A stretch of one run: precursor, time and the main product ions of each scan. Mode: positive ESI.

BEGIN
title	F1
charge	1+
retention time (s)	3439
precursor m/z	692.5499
Mass  INTENSITY
184.0473  91
201.9999  21
364.8092  10
368.3320  47
371.3763  38
408.2557  39
414.3000  30
432.2450  13
435.3269  51
644.4376  15
648.9847  16
658.2087  20
673.8045  35
674.7446  100
680.5698  28
683.0933  39
END

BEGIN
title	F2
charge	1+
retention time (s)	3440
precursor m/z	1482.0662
Mass  INTENSITY
98.9836  4
169.8728  4
183.9553  4
184.0706  100
185.0737  14
193.1751  4
227.1351  4
238.8787  5
264.2641  15
390.4109  4
391.8158  4
429.0826  4
509.3362  5
553.9742  4
603.5032  5
741.0873  4
773.3472  5
923.3168  4
1232.2429  4
1269.5824  6
1298.2528  9
1387.9363  4
END

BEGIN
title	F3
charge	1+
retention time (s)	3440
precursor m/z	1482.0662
Mass  INTENSITY
603.3477  14
615.6343  16
631.6815  28
720.6772  44
721.6627  26
722.6958  22
733.6086  30
734.7888  59
738.5276  20
748.4975  70
760.8304  13
761.7716  39
762.6560  38
793.8207  27
955.8251  33
1117.9747  100
1320.9249  31
1423.3849  17
1450.2587  18
1451.0198  15
1462.4985  17
1464.9763  16
END

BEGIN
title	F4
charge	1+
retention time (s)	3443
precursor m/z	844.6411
Mass  INTENSITY
183.9922  37
389.3417  11
406.2642  4
464.6593  8
520.6667  4
539.4358  7
562.3276  5
578.3793  5
590.3329  5
637.8578  5
659.7820  9
661.8013  4
698.5350  4
703.7733  24
721.6307  7
775.5204  4
784.6110  6
785.6600  100
787.7808  4
826.1083  4
826.7313  21
832.4581  7
END

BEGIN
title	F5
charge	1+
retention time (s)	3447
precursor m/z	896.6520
Mass  INTENSITY
184.0658  57
288.8486  24
464.5083  32
490.5574  41
491.3984  43
492.4026  44
504.3534  62
540.3350  55
600.2693  26
614.3862  32
690.1835  53
711.6128  100
729.7448  54
798.8740  94
808.7313  37
809.5563  59
836.4799  85
837.8524  82
838.7166  28
841.6244  25
877.9523  51
878.8979  78
END

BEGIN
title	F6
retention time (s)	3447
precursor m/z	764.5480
Mass  INTENSITY
91.0532  5
93.0686  5
95.0843  6
105.0685  4
107.0841  4
119.0841  5
121.0994  4
124.9986  3
131.0836  3
133.0990  3
184.0705  100
185.0741  24
186.0749  23
187.0786  5
203.1768  3
280.2959  8
306.3118  4
361.2689  10
378.2715  8
387.2840  37
404.2869  4
764.5589  4
END

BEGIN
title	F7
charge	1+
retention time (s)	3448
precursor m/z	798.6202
Mass  INTENSITY
184.0190  100
185.0128  24
186.0320  5
412.3846  2
478.0959  2
504.6023  1
509.4707  2
510.6010  2
532.2985  1
591.5934  7
613.6853  2
615.6663  12
616.6370  1
657.2834  3
725.7838  1
737.5968  1
738.5602  5
739.5804  92
740.2946  2
742.7062  2
755.6815  33
END

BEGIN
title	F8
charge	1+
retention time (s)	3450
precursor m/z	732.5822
Mass  INTENSITY
183.9939  100
185.0706  14
266.3314  2
494.4133  1
519.3633  1
587.6997  6
609.6729  14
610.5788  1
END

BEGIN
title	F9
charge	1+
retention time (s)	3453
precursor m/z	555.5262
Mass  INTENSITY
180.7836  1
291.2338  3
294.1027  2
313.3873  12
478.5541  5
499.4465  1
534.2646  1
537.6295  100
538.3812  1
END

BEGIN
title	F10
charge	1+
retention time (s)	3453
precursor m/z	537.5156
Mass  INTENSITY
95.0843  3
97.0999  2
99.1153  1
109.0999  3
123.1151  1
149.0431  2
239.2326  2
240.2380  2
281.0464  1
281.2913  29
282.2750  100
283.2785  89
297.2740  1
299.0591  1
299.3015  47
300.3047  41
417.0252  1
520.5251  1
537.5224  2
END

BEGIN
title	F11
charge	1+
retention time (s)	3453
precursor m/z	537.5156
Mass  INTENSITY
127.1147  25
141.1720  12
155.1933  33
170.1891  18
183.1727  13
225.2167  49
226.1925  16
239.2184  13
240.1322  16
257.1254  17
263.2322  17
264.2149  13
279.8552  9
281.2870  100
282.3096  93
297.3336  45
298.3531  24
300.3635  32
387.3401  9
520.7059  16
524.3648  18
526.1493  8
END

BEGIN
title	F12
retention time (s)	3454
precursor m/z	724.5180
Mass  INTENSITY
93.0686  3
95.0843  5
105.0685  4
107.0841  3
117.0683  3
119.0840  7
121.0995  4
129.0529  7
131.0838  4
133.0994  5
146.9796  6
147.1147  3
157.0988  4
171.1144  3
184.0705  8
185.0742  3
186.0749  4
203.1764  13
266.2804  8
269.2227  7
361.2688  100
364.2561  32
END

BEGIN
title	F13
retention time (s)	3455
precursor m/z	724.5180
Mass  INTENSITY
174.0139  1
209.1912  1
267.9413  3
356.2786  5
372.8280  2
424.0186  2
433.4577  2
457.1536  2
563.8958  2
578.6282  7
581.8838  1
599.5093  45
600.6321  100
601.3624  2
625.5510  3
626.6738  18
627.7335  5
696.6426  5
699.4727  8
705.7979  5
706.8950  7
END

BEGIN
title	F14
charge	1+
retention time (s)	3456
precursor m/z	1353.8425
Mass  INTENSITY
350.0956  29
366.2660  49
400.0181  29
608.6233  28
610.7639  100
612.7292  39
664.8271  53
690.5630  43
750.4429  26
760.7103  61
768.5117  34
808.6500  91
826.8171  44
849.6470  41
865.5067  70
890.4763  52
971.6256  51
1020.1117  46
1168.0811  30
1274.0984  81
1310.9957  69
1336.1517  66
END

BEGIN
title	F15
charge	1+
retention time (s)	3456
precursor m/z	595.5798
Mass  INTENSITY
104.1056  35
128.0756  4
168.0201  4
184.0691  4
268.2603  14
281.2919  19
282.2745  100
296.2902  47
299.3015  44
310.3068  6
325.3169  15
326.3003  8
329.3087  4
339.2864  7
339.3320  11
340.3130  10
343.3278  20
354.8817  4
357.3413  26
400.9907  5
577.5574  11
591.5426  4
END

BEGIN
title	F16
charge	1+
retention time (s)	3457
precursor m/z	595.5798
Mass  INTENSITY
237.1804  4
240.0913  5
257.1218  4
268.1179  4
269.2985  4
283.2339  3
311.1971  10
312.3413  5
313.3411  15
325.3557  17
339.3329  19
341.3676  9
342.9471  5
355.0567  28
429.7694  4
436.4102  4
489.2932  4
537.5261  13
577.5335  100
578.6406  21
579.3231  4
591.3040  4
END

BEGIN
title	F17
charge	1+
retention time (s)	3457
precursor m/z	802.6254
Mass  INTENSITY
184.0108  100
184.8019  8
186.1227  5
373.2874  4
416.4363  5
418.3609  5
489.3614  5
522.3911  10
524.4254  4
533.2545  7
563.0377  13
606.1349  19
607.2723  14
643.7595  5
648.6158  7
670.8744  5
709.6130  4
743.7690  7
746.4404  4
749.9060  5
770.8835  7
784.6536  4
END

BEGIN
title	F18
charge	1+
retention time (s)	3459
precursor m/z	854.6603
Mass  INTENSITY
184.1659  72
274.1842  16
391.2897  46
396.0466  28
491.4641  66
502.4373  25
504.1470  38
517.3146  23
548.2926  21
669.4883  97
694.4899  40
715.7598  22
763.4995  50
767.6737  92
795.8959  100
812.0875  59
818.7399  19
END

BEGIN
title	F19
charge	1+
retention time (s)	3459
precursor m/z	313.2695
Mass  INTENSITY
91.0533  1
95.0843  21
97.0999  6
101.0586  1
103.0740  3
109.0998  14
111.0423  1
111.1155  2
117.0893  2
123.1152  7
131.1051  1
135.1149  1
137.1304  4
145.1202  1
151.1461  1
165.1621  1
173.1507  1
201.1816  1
221.2242  1
239.2332  4
257.2436  16
313.2692  100
END

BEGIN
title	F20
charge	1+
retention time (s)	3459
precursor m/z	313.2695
Mass  INTENSITY
83.0931  17
85.1116  9
89.0459  3
95.0568  31
109.1260  16
111.9696  2
117.0285  2
123.1291  22
137.0905  13
151.0910  17
163.1941  7
165.1354  10
179.0584  5
221.1407  12
222.2430  4
239.2614  75
240.2445  2
251.2242  5
257.3061  100
267.2461  4
299.1924  3
END

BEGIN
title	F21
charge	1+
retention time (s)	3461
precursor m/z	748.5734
Mass  INTENSITY
183.9996  100
185.0120  13
186.0316  7
364.2462  3
385.3262  2
386.2802  1
506.4071  1
563.7201  2
607.6295  3
705.4729  14
730.6091  1
END

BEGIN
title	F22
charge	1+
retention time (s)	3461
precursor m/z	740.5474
Mass  INTENSITY
93.0686  3
95.0843  8
97.0635  4
97.0999  4
107.0841  3
109.0998  6
121.0995  6
123.1152  4
135.1149  5
146.9797  100
149.1302  2
184.0707  3
279.2644  35
337.2693  7
351.2846  4
362.2711  3
363.2841  6
535.5005  27
557.4819  13
599.5402  3
681.4727  81
740.5522  17
END

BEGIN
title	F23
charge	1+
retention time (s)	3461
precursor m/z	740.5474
Mass  INTENSITY
352.8954  1
535.5683  1
557.4562  2
579.0960  1
593.4978  2
603.6405  2
614.5715  1
616.5377  6
681.5582  100
682.5704  3
685.4969  2
725.0409  3
END

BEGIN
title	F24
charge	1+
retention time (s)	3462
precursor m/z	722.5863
Mass  INTENSITY
104.1057  2
124.9981  5
184.0706  100
185.0741  25
186.0749  11
END

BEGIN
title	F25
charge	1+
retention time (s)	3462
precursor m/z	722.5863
Mass  INTENSITY
184.0404  100
184.9752  29
186.0589  10
186.9836  2
464.3664  1
470.8286  1
483.4589  1
539.6711  1
576.5603  3
578.0881  1
597.5605  5
598.6559  10
599.5448  8
667.6010  4
687.7177  1
705.1519  3
END

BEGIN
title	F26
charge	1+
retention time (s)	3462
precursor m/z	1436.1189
Mass  INTENSITY
478.4063  1
692.7396  2
718.6268  100
719.6353  32
732.6573  12
733.6274  4
744.6590  1
901.6887  7
902.7140  4
1377.1965  2
1378.0530  2
END

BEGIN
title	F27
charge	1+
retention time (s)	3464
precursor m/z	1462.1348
Mass  INTENSITY
718.6135  86
719.5803  1
732.6051  11
744.6499  100
745.7126  1
758.6297  13
803.8157  1
829.7029  1
842.7603  1
901.7445  7
927.6970  7
1403.1971  5
END

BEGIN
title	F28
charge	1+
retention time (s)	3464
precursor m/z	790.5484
Mass  INTENSITY
111.1314  1
120.9643  2
124.9974  2
146.9803  3
163.0418  1
164.0059  5
184.0704  100
185.0741  21
186.0746  15
187.0781  5
285.9987  1
341.3008  2
350.2393  1
371.2170  2
387.2831  3
514.7066  1
605.5375  6
607.4954  2
627.5246  2
649.5065  12
705.3784  1
731.4866  2
END

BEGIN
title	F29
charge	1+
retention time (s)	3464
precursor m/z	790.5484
Mass  INTENSITY
183.9438  6
200.1193  10
281.0120  4
341.3895  3
354.7849  6
371.2361  15
458.5252  12
544.1768  24
572.2249  11
605.6170  36
606.4716  17
627.7961  24
633.5571  5
649.6414  27
731.6798  20
747.5270  100
748.4946  8
762.7118  5
END

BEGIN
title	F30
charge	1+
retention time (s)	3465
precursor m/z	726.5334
Mass  INTENSITY
184.0809  2
283.1329  2
362.3926  2
363.3438  37
364.3157  100
366.4049  2
374.4380  3
390.2992  13
392.3102  13
420.1829  2
486.3278  6
523.3324  3
553.5282  2
563.6432  9
584.6071  3
628.5801  2
662.6338  2
666.6531  4
667.6165  3
682.8004  6
683.6125  5
708.6504  24
END

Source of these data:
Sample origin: Homo sapiens
Mass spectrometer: LTQ Orbitrap Velos
Study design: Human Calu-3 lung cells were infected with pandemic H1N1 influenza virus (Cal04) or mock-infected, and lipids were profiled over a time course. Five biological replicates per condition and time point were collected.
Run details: strain: Calu-3; extract: MPLEx chloroform/methanol, organic phase (lipids); time: 12 h; material: cultured lung cells, lipid extract; method: lipidomics LC-MS/MS, positive mode, C18 column, LTQ Orbitrap Velos; treatment: pandemic H1N1 influenza virus (Cal04)
Data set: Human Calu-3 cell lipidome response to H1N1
